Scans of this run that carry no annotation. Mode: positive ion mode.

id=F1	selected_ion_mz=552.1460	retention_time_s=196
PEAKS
135.045:116  140.070:228  229.149:138  229.160:165
309.078:150  311.091:191  323.091:242  324.093:151
325.108:170  327.084:140  337.073:103  341.105:254
351.087:679  352.091:137  353.105:107  367.077:178
369.098:1000  370.100:216  379.080:334  395.077:133
397.092:751  424.105:111  437.083:167  441.126:618
508.159:256  534.141:120  536.144:112  536.171:107
$$$$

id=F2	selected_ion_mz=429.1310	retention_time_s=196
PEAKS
106.029:190  109.072:150  124.041:270  150.054:232
154.089:162  180.066:220  193.088:204  195.062:164
203.072:218  205.050:215  250.108:1000  262.106:260
263.057:680  288.124:187  315.086:160  318.090:262
331.074:165  384.146:173  386.157:299  387.102:316
410.160:262  411.073:183  411.157:187  412.136:347
412.177:152  412.213:258  413.167:265  429.126:283
$$$$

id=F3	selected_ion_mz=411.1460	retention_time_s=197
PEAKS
88.040:103  154.091:134  194.077:146  209.079:106
218.140:1000  219.140:109  233.084:184  239.087:502
255.064:138  257.084:105  284.131:167  296.089:349
297.071:195  297.090:198  299.088:318  311.093:109
341.075:99  368.080:160  369.095:127  378.150:552
379.175:104  392.151:225  392.170:168  393.110:156
393.200:155  394.127:157  394.159:184  396.141:165
$$$$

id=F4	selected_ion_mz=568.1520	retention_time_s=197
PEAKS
113.061:650  135.044:754  154.086:873  180.067:790
193.048:501  194.085:871  245.191:371  262.106:664
274.110:490  288.122:1000  311.096:502  325.077:498
343.239:976  357.096:378  368.084:464  369.098:688
374.122:688  396.074:535  397.202:576  411.072:899
413.085:482  450.119:390  550.136:456  550.166:508
551.153:396  552.142:508  553.172:443  568.149:928
$$$$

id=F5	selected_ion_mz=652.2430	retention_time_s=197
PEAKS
86.095:503  109.067:584  135.043:985  140.071:919
153.054:689  154.087:1000  166.052:441  219.097:461
258.114:437  274.112:689  279.132:657  280.143:471
288.122:549  310.125:729  346.104:902  413.152:433
426.197:489  521.072:720  538.089:435  606.168:492
619.206:528  619.285:476  633.212:443  633.272:459
634.221:464  636.157:510  636.222:434  637.205:680
$$$$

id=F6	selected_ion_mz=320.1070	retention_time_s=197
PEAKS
95.049:52  119.075:44  120.081:202  180.103:88
214.123:242  215.124:54  224.106:45  242.118:226
243.124:43  260.129:55  274.144:1000  275.147:194
290.142:49  302.139:132
$$$$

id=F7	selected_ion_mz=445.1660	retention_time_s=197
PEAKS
135.045:43  154.088:41  235.061:45  251.057:40
263.055:267  275.055:46  293.066:83  303.052:258
359.074:69  385.090:41  386.160:555  387.161:96
403.186:1000  404.185:272  411.109:84  428.104:50
428.171:143  429.121:71  429.176:61  430.136:40
$$$$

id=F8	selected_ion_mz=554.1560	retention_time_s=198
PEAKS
86.097:278  180.067:277  211.142:244  229.152:253
268.095:338  294.079:701  296.093:728  310.079:252
326.103:370  351.089:727  352.088:283  354.101:1000
355.098:407  356.113:309  368.098:237  369.096:835
378.059:319  379.082:256  382.092:758  384.110:329
397.091:517  412.105:292  440.099:907  441.095:385
441.133:348  507.175:245  525.187:273  537.194:321
$$$$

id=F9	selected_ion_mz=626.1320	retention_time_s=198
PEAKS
140.071:150  166.052:77  362.069:60  365.092:86
392.078:130  394.093:158  397.090:143  422.087:921
424.102:109  462.082:66  463.070:103  479.107:98
480.085:67  497.121:259  529.135:102  533.155:61
544.126:97  547.135:101  561.153:161  562.133:118
579.161:1000  593.144:75  593.182:66  597.178:384
597.217:65  611.185:290  615.185:82  626.134:749
$$$$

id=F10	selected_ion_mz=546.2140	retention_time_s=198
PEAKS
135.045:131  140.072:49  154.087:100  180.064:88
208.134:58  237.113:70  261.079:60  262.109:66
263.132:65  288.122:118  317.135:230  329.074:45
343.097:49  346.130:58  375.150:122  392.149:64
401.120:156  414.114:48  420.145:52  456.166:71
498.176:59  512.175:46  514.203:1000  515.208:297
516.187:63  516.212:81  528.144:52  531.191:56
$$$$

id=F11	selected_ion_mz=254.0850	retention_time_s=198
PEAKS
183.077:166  184.056:166  199.121:180  210.099:208
212.041:206  212.102:493  213.059:237  216.074:166
225.096:204  227.074:194  227.107:267  227.125:170
228.070:213  228.098:184  229.087:171  237.097:215
237.140:516  238.048:324  238.091:177  239.077:195
240.057:170  240.092:336  242.051:190  242.106:204
254.082:1000
$$$$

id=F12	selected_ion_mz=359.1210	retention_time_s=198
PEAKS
112.074:255  160.076:1000  161.079:163  202.086:917
232.061:154  247.060:334  273.125:141  316.118:139
318.004:267  331.164:161  332.136:229  333.147:143
341.073:165  341.102:410  342.102:354  342.130:206
343.077:512  343.117:323  344.132:162  359.118:715
$$$$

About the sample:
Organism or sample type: Lecanicillium psalliotae
Mass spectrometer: Xevo TQ MS
Strain: H35
Medium: brown rice
Dataset: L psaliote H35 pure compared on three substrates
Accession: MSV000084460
